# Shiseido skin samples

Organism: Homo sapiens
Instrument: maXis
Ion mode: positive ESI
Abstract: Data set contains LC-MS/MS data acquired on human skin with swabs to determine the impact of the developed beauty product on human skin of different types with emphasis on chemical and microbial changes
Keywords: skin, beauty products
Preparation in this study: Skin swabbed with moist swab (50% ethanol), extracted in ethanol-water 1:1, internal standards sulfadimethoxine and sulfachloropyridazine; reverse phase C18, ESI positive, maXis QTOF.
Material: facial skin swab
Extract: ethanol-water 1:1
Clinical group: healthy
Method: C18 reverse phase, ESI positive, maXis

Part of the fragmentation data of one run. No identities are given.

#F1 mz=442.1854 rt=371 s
298.1318: 205
351.8061: 182
363.3045: 982
364.3170: 284
383.1593: 301
419.1760: 561
435.1563: 205
437.1802: 999
438.1930: 212
442.1850: 296

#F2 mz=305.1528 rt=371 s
91.0512: 23
93.0679: 138
303.1412: 69
305.1558: 999

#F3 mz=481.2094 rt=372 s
100.0863: 44
225.1568: 52
243.1570: 41
261.1713: 58
287.1924: 54
331.2137: 73
375.2399: 171
401.2592: 120
419.2633: 169
481.2141: 999

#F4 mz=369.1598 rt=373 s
133.1079: 77
172.9415: 75
208.9573: 99
249.0732: 93
283.2638: 999
296.2907: 99
321.1771: 78
350.0177: 75
367.3673: 204
369.1635: 353

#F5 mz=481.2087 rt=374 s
233.0701: 73
241.1517: 75
287.1891: 107
305.2026: 66
331.2152: 58
375.2412: 87
401.2563: 103
419.2711: 231
420.2713: 84
481.2133: 999

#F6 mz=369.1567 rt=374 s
109.1063: 77
136.9192: 113
190.9509: 85
283.2608: 999
296.2962: 87
322.3122: 142
349.1917: 73
351.1446: 125
367.3639: 195
369.1588: 321

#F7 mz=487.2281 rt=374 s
133.0823: 78
193.0750: 77
198.9611: 82
327.1942: 84
394.7973: 87
401.2302: 83
407.3349: 247
429.3394: 83
467.1419: 94
487.2300: 999

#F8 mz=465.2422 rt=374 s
319.1938: 91
324.3222: 99
332.8911: 118
347.1661: 92
360.3553: 68
369.1050: 78
385.2892: 999
386.2959: 325
393.1491: 88
463.3676: 72

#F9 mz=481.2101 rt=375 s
105.0129: 145
243.1615: 214
287.1833: 337
292.8333: 135
305.2093: 151
375.2372: 324
419.2625: 351
463.0706: 155
475.2777: 138
481.2136: 999

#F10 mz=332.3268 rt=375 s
77.0090: 73
91.0513: 151
193.1872: 52
240.2700: 246
257.1422: 44
275.1528: 47
310.1596: 45
321.9762: 49
330.7876: 45
332.3303: 999

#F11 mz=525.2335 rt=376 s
207.0521: 52
233.0688: 73
261.1758: 54
277.0947: 67
287.1868: 57
357.2274: 80
401.2585: 111
419.2683: 82
445.2820: 212
525.2407: 999

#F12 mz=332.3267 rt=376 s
91.0536: 203
93.0692: 48
123.1177: 53
222.9855: 61
240.2663: 267
255.9895: 41
295.9130: 40
302.9177: 36
311.9077: 48
332.3296: 999

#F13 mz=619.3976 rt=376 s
166.0709: 38
360.8936: 54
378.9501: 47
487.2234: 42
572.6629: 46
580.0829: 44
597.4312: 44
617.3535: 43
617.8907: 50
619.4034: 999

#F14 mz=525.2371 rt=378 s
225.1538: 131
227.2007: 71
243.1634: 114
287.1809: 64
331.2102: 57
419.2815: 63
445.2837: 113
446.2806: 101
509.3622: 55
525.2388: 999

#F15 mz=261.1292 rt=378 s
177.1124: 75
193.9469: 82
219.0909: 58
220.9043: 65
241.1279: 83
261.1289: 999

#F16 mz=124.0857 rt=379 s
124.0315: 127
124.0878: 999

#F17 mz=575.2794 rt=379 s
89.0649: 51
239.0821: 50
286.3592: 61
297.8366: 39
455.3306: 109
514.7921: 45
542.7859: 38
564.3061: 51
573.3477: 60
575.2817: 999

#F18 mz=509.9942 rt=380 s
235.0831: 351
338.8924: 364
386.4763: 314
394.0727: 364
429.3205: 837
430.3171: 321
468.9515: 364
496.4041: 358
498.4911: 510
507.4970: 999

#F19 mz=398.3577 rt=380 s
205.1031: 41
212.8981: 35
301.1123: 38
309.2764: 939
310.2817: 288
310.3176: 61
324.3206: 48
327.1914: 35
367.3565: 36
398.3622: 999

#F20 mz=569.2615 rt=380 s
133.0871: 69
233.0608: 72
238.0954: 71
277.0946: 72
297.1712: 66
419.2787: 93
429.0072: 68
445.2855: 76
489.3060: 217
569.2641: 999

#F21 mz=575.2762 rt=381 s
89.0583: 62
407.2958: 44
429.3360: 42
437.2906: 42
455.3351: 146
472.9120: 64
496.3376: 42
557.1436: 57
571.0575: 64
575.2806: 999

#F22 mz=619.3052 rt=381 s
87.0425: 40
133.0853: 38
307.1498: 37
357.1590: 39
471.7244: 36
499.3564: 118
539.3461: 36
617.2941: 42
617.3843: 117
619.3108: 999

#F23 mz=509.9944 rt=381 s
109.0642: 319
225.9290: 261
243.1755: 267
288.1885: 322
326.3513: 292
340.1600: 308
459.3245: 278
498.4995: 509
507.5017: 999
508.0097: 424

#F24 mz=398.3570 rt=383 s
99.0459: 16
233.0828: 19
247.1270: 17
252.9011: 16
271.9195: 19
309.2762: 520
310.2795: 130
324.3180: 19
374.2307: 18
398.3619: 999

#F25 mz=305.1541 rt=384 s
95.0841: 296
109.1016: 203
166.1311: 191
177.9342: 258
187.0726: 210
209.0665: 146
219.8503: 222
263.0801: 158
289.1451: 208
305.1550: 999

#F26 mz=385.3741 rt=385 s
215.0903: 19
259.2187: 23
310.3133: 26
314.8457: 31
322.3101: 19
324.3239: 953
325.3282: 160
385.3773: 999

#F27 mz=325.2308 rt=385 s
183.0801: 155
285.2740: 82
323.1616: 170
325.2311: 999

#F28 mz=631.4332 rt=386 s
241.2186: 753
283.2602: 823
302.2073: 900
341.8695: 851
349.1956: 774
388.7566: 837
391.7794: 781
403.6503: 788
498.7839: 767
608.3679: 999

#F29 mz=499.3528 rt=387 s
85.0989: 55
101.0537: 58
254.1436: 52
257.2531: 81
261.1288: 52
306.8980: 50
361.2052: 59
373.2087: 53
497.3303: 231
499.3591: 999

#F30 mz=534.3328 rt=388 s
133.0865: 52
177.1103: 54
233.0650: 33
439.7462: 45
456.3688: 31
531.3362: 53
531.3895: 35
531.8267: 72
532.3593: 38
534.3351: 999

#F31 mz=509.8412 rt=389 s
89.0589: 905
133.0841: 701
169.1980: 806
188.1063: 736
271.2003: 748
273.1475: 684
276.1638: 888
489.6644: 666
499.1389: 637
507.4877: 999

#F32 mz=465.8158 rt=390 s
89.0599: 999
133.0854: 983
169.1922: 342
177.1125: 869
257.2447: 363
276.1526: 314
333.1841: 297
373.2094: 689
377.2235: 562
457.3041: 609

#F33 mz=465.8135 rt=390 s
89.0589: 969
133.0841: 904
177.1136: 487
189.0418: 463
283.1765: 521
301.2720: 502
333.1830: 515
377.2173: 548
419.2219: 466
457.3045: 999

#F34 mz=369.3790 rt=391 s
112.1092: 14
120.0912: 21
134.9935: 16
283.2651: 19
324.3246: 592
325.3273: 174
326.3229: 23
331.2436: 14
367.3936: 15
369.3837: 999

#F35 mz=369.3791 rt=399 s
95.0481: 17
95.0823: 20
152.0662: 17
269.1363: 17
324.3247: 611
325.3260: 152
326.3321: 32
361.1777: 19
367.2634: 18
369.3832: 999

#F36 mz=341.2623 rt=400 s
97.1072: 25
184.1993: 19
200.2375: 27
289.0894: 22
290.8981: 22
307.1916: 19
310.8882: 21
330.8780: 20
339.2563: 19
341.2657: 999

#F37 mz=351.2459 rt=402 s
140.0347: 52
167.0202: 49
211.0526: 58
228.2270: 40
266.9781: 58
308.9023: 88
328.0934: 16
331.2891: 59
349.1847: 153
351.2488: 999

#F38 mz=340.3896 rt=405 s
85.0407: 44
148.9595: 48
159.0128: 47
185.0301: 46
200.2346: 80
249.2147: 42
296.2913: 42
297.2985: 37
327.8787: 37
340.3943: 999

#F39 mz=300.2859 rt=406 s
119.0007: 118
164.8688: 115
203.9025: 113
245.1019: 210
283.1732: 239
283.2660: 416
292.9401: 177
298.2612: 244
300.2888: 999

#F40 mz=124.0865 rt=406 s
88.9515: 140
124.0840: 999

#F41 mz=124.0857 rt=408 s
85.0406: 159
87.0271: 204
124.0852: 999

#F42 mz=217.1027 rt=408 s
158.9629: 78
180.9412: 192
192.9548: 119
215.1186: 105
217.1023: 999

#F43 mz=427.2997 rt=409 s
131.0687: 106
139.1141: 75
181.0370: 90
183.2087: 82
257.1959: 93
330.2818: 105
400.3611: 77
420.2998: 89
425.2864: 999
427.3016: 786

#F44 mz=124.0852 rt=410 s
106.9621: 108
124.0868: 999

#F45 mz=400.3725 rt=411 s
107.0690: 45
135.1190: 58
147.0633: 74
239.2528: 69
257.2405: 45
299.1847: 44
311.2934: 999
312.2951: 77
324.1598: 52
385.2870: 78

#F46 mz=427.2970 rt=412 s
111.0456: 722
188.1319: 649
237.0651: 649
300.8505: 503
309.9073: 744
348.8838: 503
382.8676: 511
392.0852: 532
425.2904: 999
425.3969: 686

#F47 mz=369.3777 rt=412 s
104.9938: 90
261.8868: 74
275.2314: 74
289.2423: 79
315.1544: 85
324.3260: 855
328.6935: 81
346.2018: 84
348.1034: 78
369.3799: 999

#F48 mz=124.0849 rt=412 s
100.0307: 190
124.0850: 999

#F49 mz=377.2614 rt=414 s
116.9865: 230
195.1189: 234
241.1943: 251
316.9120: 241
317.2441: 241
330.8950: 185
348.2072: 272
377.2666: 999

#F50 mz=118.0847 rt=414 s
90.9455: 59
118.0878: 999

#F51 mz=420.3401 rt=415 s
89.0618: 740
141.0712: 658
156.1022: 622
167.0585: 666
254.1852: 999
266.2460: 569
325.2727: 910
381.1357: 681
405.2273: 999
405.2574: 592

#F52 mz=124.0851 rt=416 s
123.0815: 133
124.0375: 213
124.0863: 999
124.1119: 103
124.1670: 58

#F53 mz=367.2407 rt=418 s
143.9940: 71
241.0610: 40
305.2052: 43
324.3217: 174
339.1763: 59
346.1689: 48
350.8499: 58
363.1791: 41
365.2708: 41
367.2422: 999

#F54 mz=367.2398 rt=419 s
270.0937: 354
282.0650: 320
301.1719: 332
322.1252: 305
324.3228: 999
340.1633: 381
350.3153: 336
360.0020: 370
365.2656: 879
367.2452: 973

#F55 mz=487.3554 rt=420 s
121.1044: 41
145.0455: 51
257.1399: 51
277.2259: 34
284.8611: 44
309.1803: 33
430.8419: 33
485.1115: 126
485.7901: 37
487.3587: 999

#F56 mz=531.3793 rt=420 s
106.9080: 436
109.1034: 317
189.0371: 329
315.1511: 323
354.8763: 311
479.3072: 320
501.8668: 341
507.4975: 299
508.0202: 299
531.3850: 999

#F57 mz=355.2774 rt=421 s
97.0960: 116
135.0809: 117
137.1333: 161
173.0698: 108
251.9111: 96
263.2360: 106
291.1796: 111
331.3026: 77
353.2587: 101
355.2820: 999

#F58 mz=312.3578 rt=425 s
95.0842: 44
107.0863: 45
149.0579: 39
167.1398: 36
182.1268: 42
284.1860: 54
302.2201: 63
310.2457: 16
312.3612: 999

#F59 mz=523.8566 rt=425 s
89.0598: 917
133.0885: 999
166.0898: 399
188.1011: 537
237.1380: 355
283.2650: 374
421.2427: 368
445.2547: 333
498.7815: 330
507.4990: 430

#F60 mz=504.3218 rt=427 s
109.0968: 103
144.0773: 120
177.1133: 149
311.2925: 94
314.9361: 101
326.0861: 122
356.3145: 97
501.3745: 305
501.8057: 159
504.3258: 999

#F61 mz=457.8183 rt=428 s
89.0593: 774
90.0621: 222
133.0863: 684
177.1088: 999
333.1910: 351
393.2123: 197
437.2328: 330
449.2997: 288
449.8078: 396
455.3308: 664

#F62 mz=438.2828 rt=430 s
83.0841: 82
89.0612: 92
185.0714: 81
285.2324: 93
301.1463: 66
435.2763: 72
435.7696: 114
435.7870: 110
436.2853: 68
438.2888: 999

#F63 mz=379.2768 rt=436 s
139.0482: 999
169.2010: 136
254.8720: 91
263.1271: 111
276.7986: 62
319.1956: 118
337.1617: 63
377.1760: 87

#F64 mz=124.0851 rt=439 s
124.0391: 388
124.0859: 999

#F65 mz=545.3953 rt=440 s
133.0847: 179
174.0730: 148
255.0410: 144
283.1757: 200
283.2604: 288
308.8797: 160
389.8550: 131
418.6922: 137
536.8577: 207
545.4016: 999

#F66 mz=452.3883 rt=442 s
107.9652: 513
271.0810: 480
286.9116: 400
337.0995: 313
411.0978: 613
411.1296: 333
433.2039: 353
435.3145: 353
435.3601: 300
436.3737: 999

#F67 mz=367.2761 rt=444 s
159.0065: 270
183.0297: 205
197.0730: 92
276.9959: 49
322.2029: 208
322.3264: 181
349.2326: 227
358.7042: 346
367.2759: 999

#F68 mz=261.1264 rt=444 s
158.9773: 70
166.9853: 105
204.0778: 70
220.9149: 71
238.9660: 115
259.1026: 104
261.1299: 999

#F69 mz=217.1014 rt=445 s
151.9448: 52
173.9785: 147
192.9824: 79
201.0773: 48
211.9261: 46
217.1019: 999

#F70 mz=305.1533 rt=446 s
162.9030: 85
171.0101: 101
180.9058: 145
230.9789: 87
237.1073: 77
272.0609: 118
305.1550: 999

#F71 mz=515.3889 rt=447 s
277.0286: 49
294.1031: 37
307.1089: 42
388.3267: 44
396.8047: 42
431.3386: 45
480.1432: 50
497.2960: 39
512.3561: 41
515.3892: 999

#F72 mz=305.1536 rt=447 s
196.8745: 81
253.8987: 127
293.1625: 123
305.1516: 999

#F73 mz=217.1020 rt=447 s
91.4742: 272
200.9193: 999

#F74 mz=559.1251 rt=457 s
99.1160: 67
133.0864: 34
216.9232: 37
226.0418: 39
277.0956: 41
298.0784: 33
301.2141: 54
309.2776: 50
355.0633: 32
559.1298: 999

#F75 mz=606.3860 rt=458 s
89.0591: 175
97.0636: 88
210.1085: 92
283.1691: 88
333.8117: 85
371.2254: 94
567.3337: 88
572.9907: 90
604.1177: 88
606.3920: 999

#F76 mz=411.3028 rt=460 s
81.0175: 131
101.0566: 145
157.0004: 86
219.2032: 100
250.9779: 114
317.2822: 99
393.7543: 102
393.8868: 157
409.2762: 77
411.3021: 999

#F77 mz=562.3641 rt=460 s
254.1374: 55
270.8276: 60
311.2705: 70
311.3003: 101
356.0699: 53
469.3449: 67
547.4935: 73
551.3813: 69
559.8877: 87
562.3712: 999

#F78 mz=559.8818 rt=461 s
133.0916: 340
225.0622: 228
268.2713: 245
299.9453: 406
311.2867: 323
327.9604: 239
445.2440: 231
491.2882: 292
551.3914: 334
558.0062: 999

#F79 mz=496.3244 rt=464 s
177.1089: 928
193.0979: 815
226.2580: 795
239.1406: 999
311.2859: 724
344.2533: 999
372.0149: 887
381.2900: 805
491.2058: 642
494.8230: 948

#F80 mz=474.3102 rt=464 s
92.0772: 550
217.1474: 466
269.8584: 483
337.3018: 404
365.7734: 544
408.2499: 623
416.9789: 443
458.6645: 584
462.2462: 421
474.3130: 999

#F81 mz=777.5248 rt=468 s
178.9890: 27
283.2559: 33
309.1607: 26
329.2223: 28
392.7874: 30
431.2413: 25
577.2896: 25
773.8369: 32
775.5140: 108
777.5355: 999

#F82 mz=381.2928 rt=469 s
214.2524: 34
243.0703: 26
336.2895: 16
379.2792: 14
381.2937: 999

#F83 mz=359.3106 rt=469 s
114.0658: 134
123.1174: 166
138.1354: 122
192.0716: 104
250.2614: 108
267.2595: 339
267.2887: 88
341.3043: 999
342.3078: 246
357.2719: 104

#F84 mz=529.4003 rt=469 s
266.1437: 999
279.2086: 438
341.2239: 469
375.8049: 415
406.7166: 615
470.4248: 400
488.7794: 546
500.7343: 438
511.3704: 684
527.0574: 500

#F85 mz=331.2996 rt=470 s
99.0694: 165
117.0791: 161
117.0910: 184
131.0877: 206
263.0852: 184
308.1895: 139
311.8435: 135
313.2967: 224
329.2728: 155
331.2992: 999

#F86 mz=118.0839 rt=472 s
90.3346: 30
99.5108: 166
113.6590: 30
118.0853: 999

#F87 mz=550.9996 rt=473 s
279.2251: 171
311.2910: 999
312.2974: 391
442.8037: 136
481.4955: 171
528.2599: 162
535.1596: 181
536.4149: 271
536.9902: 164
549.3427: 190

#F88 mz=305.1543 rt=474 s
194.9580: 355
209.1558: 999
215.8931: 654
262.8434: 579
263.8898: 672
280.8971: 561

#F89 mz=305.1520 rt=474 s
139.0909: 75
180.8838: 81
206.0763: 44
231.1169: 103
240.8498: 93
263.2316: 91
303.2460: 94
305.1559: 999

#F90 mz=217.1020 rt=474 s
84.9517: 16
174.9714: 85
192.9651: 104
200.1218: 102
217.1030: 999

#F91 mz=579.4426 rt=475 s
89.0628: 145
240.8913: 172
276.0648: 128
311.2924: 999
312.2903: 247
350.7091: 159
364.2734: 172
444.7196: 147
531.6377: 126
579.4412: 239

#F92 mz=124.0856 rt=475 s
83.0625: 26
124.0853: 999

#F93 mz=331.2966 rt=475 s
89.0396: 430
95.0098: 479
111.1180: 435
117.0729: 336
309.9046: 318
313.8758: 331
314.2906: 367
329.1936: 305
329.2168: 300
331.2994: 999

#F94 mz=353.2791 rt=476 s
193.0305: 880
235.0090: 367
279.1320: 825
293.0913: 596
313.2961: 999
317.8000: 330
326.1320: 760
330.8531: 422
331.3008: 440
349.1881: 504

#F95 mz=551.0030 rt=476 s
221.1324: 268
283.2852: 277
382.2262: 271
520.5800: 366
527.9981: 501
529.4832: 372
529.6293: 252
529.9822: 243
536.9985: 999
539.5061: 255

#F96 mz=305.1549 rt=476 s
82.9447: 105
194.8714: 71
238.8933: 104
263.8889: 183
281.8923: 40
284.8933: 68
303.1411: 67
305.1556: 999

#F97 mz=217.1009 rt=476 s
158.9633: 156
173.1089: 260
217.1044: 999

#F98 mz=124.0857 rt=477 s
123.0908: 86
123.9647: 42
123.9754: 41
124.0376: 131
124.0596: 52
124.0866: 999

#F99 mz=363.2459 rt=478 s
123.0427: 192
149.0233: 170
162.9020: 140
200.9236: 87
226.9505: 232
252.1259: 85
255.8035: 37
273.1306: 175
363.2505: 999

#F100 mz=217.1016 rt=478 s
172.9557: 63
194.9628: 243
217.1042: 999
